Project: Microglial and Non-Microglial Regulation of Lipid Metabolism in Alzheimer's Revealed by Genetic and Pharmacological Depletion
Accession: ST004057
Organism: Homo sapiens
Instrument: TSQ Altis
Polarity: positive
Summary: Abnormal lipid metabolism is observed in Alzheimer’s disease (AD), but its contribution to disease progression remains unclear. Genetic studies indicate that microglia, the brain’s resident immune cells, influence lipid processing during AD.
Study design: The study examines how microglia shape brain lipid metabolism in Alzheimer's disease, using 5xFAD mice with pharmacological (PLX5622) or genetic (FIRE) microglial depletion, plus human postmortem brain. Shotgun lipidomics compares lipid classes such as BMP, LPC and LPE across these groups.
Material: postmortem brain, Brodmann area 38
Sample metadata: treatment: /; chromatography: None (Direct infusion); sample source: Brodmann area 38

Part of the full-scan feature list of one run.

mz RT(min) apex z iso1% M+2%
666.6 5.40 3.3e5 - - -
997.6 5.40 2.7e5 - - -
921.5 5.40 2.4e5 - - -
718.8 5.41 3.9e5 - - -
600.4 5.41 3.6e5 - - -
647.1 5.41 3.6e5 1 65 -
704.7 5.41 3.2e5 - - -
876.8 5.41 2.9e5 - - -
827.2 5.41 2.7e5 - - -
622.6 5.42 6.2e5 - - -
776.8 5.42 6.2e5 - - -
623.5 5.42 5.2e5 - - -
773.8 5.42 3.7e5 - - -
615.3 5.42 2.7e5 - - -
728.9 5.42 2.5e5 - - -
808.2 5.44 4.0e5 - - -
637.8 5.44 3.8e5 - - -
718.1 5.44 2.8e5 - - -
846.8 5.45 9.3e5 - - -
845.8 5.45 4.3e5 - - -
635.6 5.45 3.6e5 - - -
917.6 5.45 2.8e5 1 91 -
701.5 5.46 3.4e5 - - -
662.2 5.46 3.3e5 - - -
703.1 5.46 3.1e5 - - -
636.7 5.46 2.7e5 - - -
659.0 5.46 2.7e5 - - -
867.8 5.46 2.5e5 - - -
733.7 5.48 3.8e5 - - -
846.4 5.48 3.6e5 - - -
666.9 5.48 3.3e5 - - -
676.3 5.48 3.2e5 - - -
687.1 5.48 3.2e5 - - -
648.7 5.48 2.9e5 - - -
928.1 5.48 2.6e5 - - -
611.6 5.48 2.5e5 - - -
645.4 5.49 6.5e5 1 38 -
691.6 5.49 3.6e5 - - -
689.0 5.49 3.4e5 - - -
829.9 5.49 3.2e5 - - -
899.6 5.49 2.9e5 - - -
663.1 5.49 2.7e5 - - -
643.5 5.49 2.7e5 - - -
866.4 5.49 2.5e5 - - -
953.5 5.49 2.5e5 - - -
749.5 5.50 6.0e5 1 64 -
637.4 5.50 4.9e5 - - -
664.9 5.50 4.8e5 1 47 -
660.2 5.50 3.9e5 - - -
684.8 5.50 3.7e5 - - -
617.1 5.50 3.0e5 - - -
980.9 5.50 2.9e5 - - -
641.9 5.50 2.9e5 - - -
890.2 5.50 2.5e5 - - -
753.4 5.52 6.7e5 - - -
654.6 5.52 4.1e5 - - -
647.9 5.52 3.8e5 - - -
705.3 5.52 3.2e5 - - -
610.7 5.52 3.0e5 - - -
853.1 5.52 2.8e5 - - -
688.0 5.52 2.7e5 - - -
745.4 5.52 2.5e5 - - -
717.0 5.52 2.5e5 - - -
658.6 5.52 2.4e5 - - -
746.8 5.53 4.0e5 - - -
614.0 5.53 3.9e5 - - -
959.0 5.53 3.6e5 - - -
958.0 5.53 2.5e5 - - -
691.3 5.54 3.7e5 - - -
690.8 5.54 3.5e5 - - -
634.0 5.54 3.1e5 - - -
838.3 5.54 2.6e5 - - -
881.6 5.54 2.6e5 1 68 -
638.7 5.56 7.1e5 1 56 -
821.9 5.56 6.1e5 - - -
902.8 5.56 3.6e5 - - -
673.6 5.56 3.1e5 - - -
824.5 5.57 5.6e5 1 74 -
618.9 5.57 5.1e5 - - -
618.0 5.57 3.5e5 - - -
929.0 5.57 3.1e5 - - -
975.7 5.57 2.6e5 - - -
840.7 5.58 8.9e5 - - -
609.5 5.58 4.9e5 - - -
675.6 5.58 4.1e5 - - -
915.5 5.58 3.6e5 - - -
657.6 5.58 2.7e5 - - -
720.0 5.60 4.3e5 - - -
661.6 5.60 3.0e5 - - -
689.4 5.61 6.4e5 - - -
677.6 5.61 2.9e5 - - -
920.2 5.61 2.6e5 - - -
608.5 5.61 2.4e5 - - -
744.1 5.61 2.4e5 - - -
731.6 5.62 4.7e5 - - -
847.1 5.62 2.9e5 - - -
724.3 5.64 4.9e5 - - -
862.8 5.64 4.9e5 1 48 -
718.4 5.64 4.3e5 - - -
605.0 5.64 4.0e5 1 58 -
603.5 5.64 3.9e5 - - -
744.6 5.64 3.3e5 - - -
779.7 5.65 1.2e6 - - -
778.7 5.65 7.4e5 - - -
777.5 5.65 5.0e5 - - -
639.1 5.65 3.8e5 - - -
891.5 5.65 3.5e5 - - -
645.7 5.65 3.2e5 - - -
688.6 5.65 2.5e5 - - -
748.5 5.66 5.1e5 - - -
674.0 5.66 4.5e5 - - -
620.3 5.66 3.6e5 - - -
897.5 5.66 2.6e5 - - -
621.2 5.68 8.7e5 - - -
650.0 5.68 3.6e5 - - -
773.8 5.68 3.4e5 - - -
661.8 5.68 3.4e5 - - -
846.2 5.68 3.3e5 - - -
603.1 5.68 3.0e5 - - -
909.7 5.68 3.0e5 1 77 -
702.7 5.68 2.6e5 - - -
609.0 5.69 6.8e5 - - -
776.3 5.69 3.7e5 - - -
687.6 5.69 2.8e5 - - -
727.9 5.69 2.8e5 - - -
920.7 5.69 2.8e5 - - -
858.9 5.69 2.7e5 - - -
942.7 5.69 2.7e5 - - -
922.5 5.69 2.5e5 - - -
898.9 5.69 2.5e5 - - -
647.5 5.70 4.5e5 - - -
660.4 5.70 2.9e5 - - -
612.0 5.70 2.7e5 - - -
619.4 5.70 2.6e5 - - -
656.6 5.72 5.4e5 - - -
674.7 5.72 5.1e5 - - -
722.6 5.72 4.7e5 - - -
978.6 5.72 3.4e5 - - -
671.6 5.72 3.3e5 - - -
642.2 5.72 3.1e5 - - -
624.9 5.72 2.7e5 - - -
685.5 5.72 2.6e5 - - -
852.1 5.72 2.5e5 - - -
605.4 5.73 5.2e5 - - -
853.8 5.73 3.0e5 - - -
945.2 5.73 2.8e5 - - -
668.4 5.73 2.6e5 - - -
746.7 5.74 6.2e5 - - -
631.8 5.74 3.7e5 - - -
890.7 5.74 2.8e5 - - -
885.1 5.74 2.6e5 - - -
625.5 5.76 7.2e5 - - -
747.1 5.76 5.5e5 - - -
689.0 5.76 3.8e5 - - -
655.2 5.76 3.5e5 - - -
698.4 5.76 3.4e5 - - -
703.6 5.76 3.0e5 - - -
724.2 5.77 5.7e5 - - -
708.8 5.77 5.6e5 - - -
665.2 5.77 3.7e5 - - -
828.2 5.77 2.7e5 - - -
603.9 5.77 2.4e5 - - -
631.5 5.78 4.9e5 - - -
915.8 5.78 4.5e5 - - -
626.8 5.78 2.9e5 - - -
604.7 5.78 2.6e5 - - -
714.3 5.80 6.9e5 - - -
633.4 5.80 4.6e5 - - -
823.7 5.80 3.2e5 - - -
714.8 5.80 2.9e5 - - -
883.6 5.80 2.8e5 - - -
717.7 5.80 2.7e5 - - -
828.9 5.81 4.0e5 - - -
686.4 5.81 3.9e5 - - -
645.0 5.81 3.7e5 - - -
687.6 5.81 3.7e5 - - -
749.8 5.81 2.9e5 - - -
979.6 5.81 2.8e5 - - -
646.3 5.81 2.7e5 - - -
685.1 5.81 2.5e5 - - -
675.2 5.82 3.9e5 - - -
913.5 5.82 3.6e5 - - -
706.3 5.82 2.6e5 - - -
689.9 5.82 2.6e5 - - -
865.7 5.84 3.1e5 - - -
692.1 5.85 6.3e5 - - -
691.3 5.85 6.1e5 - - -
812.9 5.85 4.3e5 - - -
778.2 5.85 4.0e5 - - -
601.0 5.85 3.7e5 - - -
639.4 5.86 5.5e5 - - -
638.4 5.86 4.5e5 - - -
714.0 5.86 4.2e5 - - -
676.6 5.86 3.1e5 - - -
630.9 5.86 3.0e5 - - -
648.4 5.86 2.9e5 - - -
926.8 5.86 2.4e5 - - -
733.2 5.88 4.0e5 - - -
649.5 5.88 3.8e5 - - -
650.3 5.88 3.5e5 - - -
829.9 5.88 3.1e5 - - -
611.1 5.88 3.1e5 - - -
720.1 5.88 2.6e5 - - -
624.4 5.88 2.5e5 - - -
645.5 5.89 4.5e5 - - -
728.4 5.89 3.6e5 - - -
748.8 5.89 3.3e5 - - -
675.7 5.89 3.1e5 - - -
663.2 5.89 3.0e5 - - -
718.3 5.89 2.9e5 - - -
671.9 5.89 2.6e5 - - -
909.3 5.89 2.5e5 1 71 -
722.1 5.91 4.0e5 - - -
746.2 5.91 2.6e5 - - -
666.0 5.91 2.4e5 - - -
675.3 5.92 3.9e5 - - -
629.6 5.92 3.7e5 - - -
642.6 5.93 3.1e5 - - -
619.8 5.93 2.9e5 - - -
871.7 5.93 2.7e5 - - -
611.6 5.93 2.5e5 - - -
920.2 5.93 2.5e5 - - -
637.1 5.95 5.3e5 - - -
709.1 5.95 5.1e5 - - -
636.1 5.95 5.0e5 - - -
699.4 5.95 4.2e5 - - -
913.8 5.95 4.2e5 - - -
635.0 5.95 4.1e5 - - -
643.2 5.95 3.5e5 - - -
676.2 5.95 3.4e5 - - -
854.9 5.95 3.4e5 - - -
728.9 5.95 3.2e5 - - -
984.8 5.95 2.6e5 - - -
685.8 5.95 2.4e5 - - -
727.3 5.96 4.7e5 - - -
726.6 5.96 4.2e5 - - -
911.8 5.96 3.6e5 1 67 -
622.1 5.96 2.7e5 - - -
896.8 5.97 5.1e5 - - -
842.7 5.97 3.9e5 - - -
705.5 5.97 3.4e5 - - -
633.7 5.97 3.3e5 - - -
690.9 5.97 3.0e5 - - -
865.3 5.97 2.9e5 - - -
729.7 5.97 2.7e5 - - -
928.1 5.97 2.6e5 - - -
674.7 5.99 5.6e5 - - -
646.8 5.99 3.9e5 - - -
601.4 5.99 3.7e5 - - -
654.9 5.99 3.5e5 - - -
928.9 5.99 3.5e5 - - -
627.2 5.99 3.1e5 - - -
689.1 5.99 2.8e5 - - -
868.5 5.99 2.5e5 - - -
859.5 5.99 2.4e5 - - -
752.4 6.00 6.6e5 - - -
723.8 6.00 5.7e5 - - -
670.8 6.00 3.6e5 - - -
640.9 6.00 3.5e5 - - -
996.7 6.00 2.7e5 - - -
706.0 6.00 2.5e5 - - -
664.6 6.01 4.2e5 - - -
732.7 6.01 4.2e5 - - -
811.9 6.01 3.4e5 - - -
810.3 6.01 3.4e5 - - -
658.8 6.01 2.9e5 - - -
657.3 6.03 4.9e5 - - -
661.3 6.03 3.3e5 - - -
999.5 6.03 2.8e5 - - -
848.5 6.04 6.0e5 - - -
616.4 6.04 3.7e5 - - -
864.7 6.04 3.5e5 - - -
655.9 6.04 2.9e5 - - -
867.8 6.04 2.7e5 - - -
729.9 6.05 3.9e5 - - -
733.2 6.05 3.6e5 - - -
904.9 6.05 2.5e5 - - -
644.3 6.05 2.5e5 - - -
733.5 6.07 7.5e5 - - -
625.2 6.07 4.3e5 - - -
616.9 6.07 3.4e5 - - -
647.2 6.07 3.1e5 - - -
701.3 6.07 2.5e5 - - -
928.8 6.08 5.8e5 - - -
745.7 6.08 4.0e5 - - -
870.4 6.08 3.1e5 - - -
884.1 6.09 3.0e5 - - -
667.6 6.09 2.7e5 - - -
673.2 6.11 5.5e5 - - -
655.4 6.11 3.6e5 - - -
728.5 6.11 3.1e5 - - -
905.7 6.11 2.6e5 - - -
677.7 6.11 2.6e5 - - -
773.2 6.12 3.2e5 - - -
916.5 6.12 2.4e5 - - -
631.4 6.13 9.7e5 - - -
840.7 6.13 5.5e5 - - -
642.8 6.13 3.6e5 - - -
667.3 6.13 3.6e5 - - -
662.3 6.13 3.5e5 - - -
842.1 6.13 3.3e5 - - -
725.8 6.13 3.2e5 - - -
978.6 6.13 2.9e5 - - -
604.4 6.13 2.7e5 - - -
610.4 6.13 2.6e5 - - -
805.2 6.15 3.6e5 - - -
869.9 6.15 3.1e5 - - -
614.6 6.15 3.0e5 - - -
707.2 6.15 2.9e5 - - -
659.1 6.15 2.7e5 - - -
673.7 6.15 2.6e5 - - -
663.9 6.15 2.6e5 - - -
626.3 6.16 3.7e5 - - -
657.6 6.16 3.7e5 - - -
706.1 6.16 3.1e5 - - -
863.0 6.16 2.7e5 - - -
618.6 6.16 2.6e5 - - -
970.2 6.16 2.6e5 - - -
699.0 6.17 3.9e5 - - -
808.3 6.17 3.8e5 - - -
659.9 6.17 3.1e5 - - -
688.4 6.17 3.0e5 - - -
668.5 6.17 2.6e5 - - -
985.2 6.17 2.6e5 - - -
721.0 6.17 2.4e5 - - -
650.3 6.19 6.0e5 - - -
676.4 6.19 3.6e5 - - -
824.8 6.19 3.1e5 - - -
685.7 6.19 2.7e5 - - -
717.4 6.19 2.6e5 - - -
771.9 6.19 2.4e5 - - -
917.9 6.19 2.4e5 1 72 -
853.3 6.20 3.1e5 - - -
718.0 6.20 2.9e5 - - -
637.4 6.21 7.6e5 - - -
880.7 6.21 4.7e5 - - -
750.3 6.21 4.2e5 - - -
747.9 6.21 4.1e5 - - -
749.7 6.21 3.6e5 - - -
623.6 6.21 3.0e5 - - -
879.8 6.21 2.9e5 - - -
752.4 6.23 1.1e6 1 60 -
781.2 6.23 5.4e5 - - -
678.1 6.23 3.4e5 - - -
656.0 6.23 2.7e5 - - -
922.8 6.23 2.6e5 - - -
963.9 6.23 2.5e5 - - -
910.6 6.24 4.5e5 - - -
649.1 6.24 4.0e5 - - -
613.6 6.24 3.4e5 - - -
714.5 6.24 3.2e5 - - -
715.3 6.24 2.8e5 - - -
971.9 6.24 2.6e5 - - -
710.4 6.25 6.5e5 - - -
709.2 6.25 6.2e5 - - -
718.7 6.25 4.5e5 - - -
620.8 6.25 3.6e5 - - -
701.4 6.25 3.3e5 - - -
685.5 6.25 2.5e5 - - -
686.5 6.27 5.4e5 - - -
700.5 6.27 4.1e5 - - -
691.1 6.27 3.1e5 - - -
603.8 6.27 2.6e5 - - -
904.7 6.27 2.4e5 - - -
748.4 6.28 5.0e5 - - -
689.1 6.28 4.7e5 1 43 -
859.5 6.28 3.1e5 - - -
811.3 6.28 2.9e5 - - -
665.6 6.28 2.7e5 - - -
882.9 6.28 2.5e5 - - -
903.7 6.28 2.4e5 - - -
701.1 6.29 6.0e5 - - -
664.9 6.29 5.7e5 - - -
704.8 6.29 3.8e5 - - -
639.4 6.29 3.6e5 - - -
727.3 6.29 2.8e5 - - -
953.5 6.29 2.6e5 - - -
862.7 6.29 2.5e5 - - -
612.8 6.31 2.9e5 - - -
641.8 6.31 2.8e5 - - -
870.5 6.31 2.7e5 - - -
871.2 6.31 2.7e5 - - -
635.8 6.32 4.3e5 - - -
687.1 6.32 2.9e5 - - -
884.6 6.32 2.8e5 - - -
652.4 6.33 8.9e5 - - -
654.6 6.33 3.9e5 - - -
640.2 6.33 3.9e5 - - -
778.3 6.33 3.3e5 - - -
644.4 6.33 2.8e5 - - -
618.6 6.33 2.8e5 - - -
938.3 6.33 2.7e5 - - -
878.2 6.33 2.7e5 1 85 -
707.6 6.35 4.3e5 - - -
846.0 6.35 3.2e5 - - -
706.6 6.35 3.0e5 - - -
851.7 6.35 2.9e5 - - -
934.6 6.35 2.6e5 - - -
699.5 6.36 4.5e5 - - -
846.8 6.36 3.9e5 - - -
